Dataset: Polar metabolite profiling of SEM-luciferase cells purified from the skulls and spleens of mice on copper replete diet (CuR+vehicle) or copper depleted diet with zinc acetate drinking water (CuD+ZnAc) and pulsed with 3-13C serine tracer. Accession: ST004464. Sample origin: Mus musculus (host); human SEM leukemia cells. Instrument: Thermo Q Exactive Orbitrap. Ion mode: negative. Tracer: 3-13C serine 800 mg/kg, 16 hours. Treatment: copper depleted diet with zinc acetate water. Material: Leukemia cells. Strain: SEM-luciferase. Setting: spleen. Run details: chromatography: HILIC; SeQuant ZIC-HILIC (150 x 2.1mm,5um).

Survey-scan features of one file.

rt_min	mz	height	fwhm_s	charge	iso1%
16.43	150.057	6.3e4	13	-	-
16.45	328.926	1.8e5	80	-	-
16.45	153.992	9.4e4	12	-	-
16.45	219.052	8.1e4	90	-	-
16.45	160.026	7.5e4	60	-	-
16.45	173.119	6.3e4	8	-	-
16.45	210.042	6.3e4	42	-	-
16.47	125.900	1.6e5	7	-	-
16.49	80.965	1.4e6	20	-	-
16.49	101.025	1.2e6	8	-	-
16.51	259.978	6.2e4	53	-	-
16.55	210.932	7.4e4	46	-	-
16.55	286.913	6.8e4	46	-	-
16.57	235.954	2.9e5	100	-	-
16.57	341.197	8.1e4	67	-	-
16.59	291.027	6.6e4	24	-	-
16.59	260.874	6.2e4	17	-	-
16.61	129.020	3.2e6	6	-	-
16.61	313.932	2.4e5	60	-	-
16.61	208.935	1.6e5	94	-	-
16.61	154.004	8.8e4	5	-	-
16.61	223.026	7.5e4	19	-	-
16.63	125.900	2.3e5	13	-	-
16.67	197.978	1.2e5	26	-	-
16.67	139.939	6.4e4	9	-	-
16.69	295.886	4.0e5	44	-	-
16.69	213.006	7.5e4	44	-	-
16.71	129.020	3.3e6	30	-	-
16.71	101.025	1.3e6	8	-	-
16.71	99.009	1.1e6	37	-	-
16.71	199.098	8.1e4	28	-	-
16.71	108.022	6.3e4	20	-	-
16.73	155.000	5.7e5	6	-	-
16.75	125.900	2.4e5	13	-	-
16.79	153.991	8.0e4	39	-	-
16.88	132.868	2.6e5	37	-	-
16.88	150.057	6.4e4	20	-	-
16.90	154.004	7.8e4	7	-	-
16.92	80.965	1.5e6	15	-	-
16.92	134.865	1.4e5	46	-	-
16.94	125.901	2.6e5	23	-	-
16.94	136.863	8.1e4	38	-	-
16.94	299.881	7.3e4	50	-	-
16.98	197.997	1.1e5	11	-	-
17.00	154.003	7.6e4	23	-	-
17.02	101.025	1.1e6	9	-	-
17.02	127.004	1.1e6	20	-	-
17.04	135.030	3.4e6	11	-	-
17.04	80.965	1.5e6	11	-	-
17.06	100.986	9.6e5	300	-	-
17.14	100.986	9.8e5	10	-	-
17.16	129.020	3.1e6	14	-	-
17.20	154.004	8.5e4	19	-	-
17.22	127.004	1.0e6	8	-	-
17.32	80.965	1.4e6	11	-	-
17.32	111.009	1.4e6	18	-	-
17.32	100.986	1.2e6	6	-	-
